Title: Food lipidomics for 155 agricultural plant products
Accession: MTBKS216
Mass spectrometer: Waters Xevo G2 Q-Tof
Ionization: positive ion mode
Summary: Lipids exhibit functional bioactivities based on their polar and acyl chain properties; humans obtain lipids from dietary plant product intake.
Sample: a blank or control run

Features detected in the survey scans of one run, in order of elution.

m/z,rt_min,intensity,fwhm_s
129.104,6.10,3.2e2,3
156.137,6.10,2.2e2,2
251.185,6.10,2.1e2,2
198.152,6.10,1.7e2,3
392.276,6.11,2.4e2,3
871.582,6.11,5.7e2,2
371.319,6.11,1.6e2,4
338.344,6.11,5.5e2,2
207.156,6.11,3.3e2,2
137.108,6.11,1.8e2,1
450.357,6.12,3.9e2,4
167.032,6.12,3.5e2,5
419.313,6.12,1.9e2,2
301.224,6.12,1.9e2,2
187.130,6.12,1.9e2,2
156.137,6.14,4.1e2,1
191.075,6.14,2.1e2,1
183.151,6.15,5.2e2,5
139.124,6.15,2.2e2,1
188.955,6.15,5.7e2,2
518.298,6.15,4.7e2,1
171.141,6.15,3.6e2,2
219.176,6.15,2.5e2,2
241.216,6.15,2.7e2,3
114.092,6.15,2.7e2,2
301.216,6.16,5.7e2,2
158.157,6.16,2.0e2,2
237.110,6.16,2.0e2,2
114.088,6.17,3.5e2,2
519.291,6.17,2.6e2,1
151.124,6.18,3.4e2,1
142.124,6.18,2.6e2,2
155.115,6.18,3.9e2,2
152.084,6.18,3.1e2,2
251.185,6.18,2.6e2,3
338.331,6.19,2.1e2,2
217.111,6.19,1.9e2,2
872.605,6.19,2.5e2,3
199.174,6.20,3.5e2,2
165.138,6.20,2.3e2,2
139.121,6.21,2.1e2,1
199.165,6.21,3.4e2,2
198.998,6.21,2.3e2,3
427.378,6.21,3.9e2,2
873.595,6.21,3.0e2,2
301.220,6.22,4.3e2,1
151.123,6.22,4.2e2,3
129.103,6.22,2.4e2,3
156.139,6.22,2.2e2,3
111.093,6.22,3.1e2,3
872.557,6.23,3.0e2,1
436.340,6.23,2.2e2,1
392.281,6.23,4.4e2,3
167.034,6.23,4.2e2,4
207.157,6.23,4.0e2,2
371.314,6.23,3.7e2,2
301.227,6.23,2.7e2,1
171.152,6.24,4.0e2,3
873.577,6.24,2.0e2,2
125.102,6.24,2.6e2,3
142.123,6.24,2.3e2,4
198.163,6.25,2.2e2,2
778.770,6.25,1.8e2,2
338.339,6.26,3.3e2,4
413.269,6.26,3.7e2,2
155.119,6.26,3.1e2,3
139.128,6.26,2.6e2,2
451.374,6.26,1.7e2,2
151.118,6.27,3.4e2,2
129.103,6.27,2.0e2,2
251.184,6.27,1.8e2,3
139.123,6.27,4.0e2,3
129.108,6.27,4.2e2,1
519.290,6.27,3.3e2,2
199.002,6.27,1.9e2,3
279.145,6.28,3.7e2,3
301.222,6.28,3.0e2,2
151.127,6.28,2.8e2,2
139.119,6.28,2.6e2,2
251.187,6.29,2.3e2,4
207.162,6.30,4.4e2,3
128.108,6.30,5.0e2,2
187.123,6.30,2.2e2,2
209.083,6.30,1.8e2,3
183.149,6.30,5.0e2,3
301.215,6.32,3.3e2,2
197.001,6.32,3.3e2,2
158.154,6.32,1.7e2,5
151.124,6.33,3.2e2,4
338.343,6.33,2.7e2,4
413.281,6.33,3.6e2,2
427.374,6.34,4.1e2,9
872.588,6.34,2.9e2,4
137.113,6.34,2.9e2,2
219.178,6.34,2.8e2,2
114.092,6.34,2.0e2,2
167.037,6.35,4.3e2,3
183.153,6.36,4.2e2,2
871.570,6.36,3.8e2,4
279.164,6.36,3.2e2,2
450.356,6.36,3.0e2,3
209.087,6.37,2.0e2,4
519.288,6.37,1.8e2,2
199.172,6.38,3.5e2,1
684.649,6.38,1.7e2,2
834.217,6.38,5.8e2,4
213.188,6.38,3.5e2,2
125.110,6.38,3.0e2,2
198.158,6.38,1.7e2,1
106.905,6.39,1.8e2,1
173.087,6.39,1.7e2,2
184.145,6.39,1.9e2,2
237.182,6.39,1.6e2,3
871.587,6.40,1.7e2,2
125.106,6.40,1.9e2,5
338.346,6.41,3.7e2,2
114.090,6.41,2.5e2,2
191.073,6.41,2.1e2,4
835.234,6.41,5.3e2,3
219.175,6.41,2.5e2,2
171.147,6.41,3.3e2,3
207.160,6.42,2.2e2,3
215.026,6.42,1.7e2,2
392.276,6.42,2.8e2,2
156.125,6.42,1.9e2,2
279.094,6.43,2.6e2,1
209.079,6.43,2.3e2,2
392.293,6.43,3.2e2,4
872.555,6.43,1.9e2,3
129.108,6.44,3.4e2,4
450.351,6.44,2.6e2,2
151.098,6.44,1.9e2,3
156.140,6.44,4.1e2,3
338.350,6.44,3.2e2,2
198.163,6.44,1.8e2,3
151.124,6.44,4.3e2,8
171.107,6.44,2.2e2,2
339.339,6.44,1.7e2,2
338.336,6.45,4.4e2,2
251.188,6.45,1.9e2,2
392.286,6.46,4.1e2,4
195.127,6.46,2.2e2,3
228.197,6.46,2.0e2,3
309.230,6.46,1.6e2,5
128.109,6.46,4.7e2,2
129.103,6.46,4.0e2,4
338.341,6.47,5.9e2,3
170.154,6.47,4.2e2,2
142.123,6.47,3.9e2,5
111.093,6.47,1.7e2,4
171.152,6.48,5.7e2,5
450.360,6.48,2.9e2,3
137.107,6.48,2.2e2,1
413.262,6.49,3.0e2,2
403.239,6.49,1.9e2,2
171.148,6.49,4.2e2,2
206.158,6.49,1.8e2,3
139.124,6.50,3.3e2,3
517.299,6.50,2.1e2,1
217.110,6.50,2.2e2,1
248.171,6.50,2.6e2,3
188.950,6.51,4.3e2,2
392.296,6.51,2.8e2,3
177.055,6.51,1.7e2,2
420.321,6.51,1.6e2,3
142.127,6.51,3.7e2,2
158.158,6.51,1.9e2,4
450.368,6.52,1.9e2,3
871.561,6.52,1.6e2,5
155.116,6.52,4.6e2,2
774.267,6.52,4.4e2,2
775.267,6.53,4.3e2,2
183.140,6.53,1.7e2,3
171.152,6.54,5.8e2,2
114.092,6.54,2.5e2,2
151.100,6.54,2.1e2,3
156.135,6.54,1.9e2,2
392.292,6.55,3.1e2,2
517.289,6.55,2.1e2,2
219.179,6.55,1.7e2,3
217.114,6.55,2.0e2,2
158.155,6.55,1.8e2,6
773.266,6.56,4.9e2,5
199.164,6.56,3.3e2,3
183.152,6.57,5.3e2,3
419.321,6.57,1.9e2,3
165.140,6.57,2.4e2,3
517.306,6.57,2.4e2,1
128.102,6.57,1.8e2,1
301.216,6.58,3.9e2,4
207.162,6.58,3.8e2,2
149.024,6.58,6.0e2,2
237.107,6.59,3.9e2,1
775.271,6.59,3.6e2,2
209.084,6.59,2.7e2,2
519.294,6.59,2.4e2,1
139.116,6.60,4.8e2,2
170.155,6.60,2.2e2,2
217.107,6.60,1.7e2,2
774.284,6.60,1.6e2,2
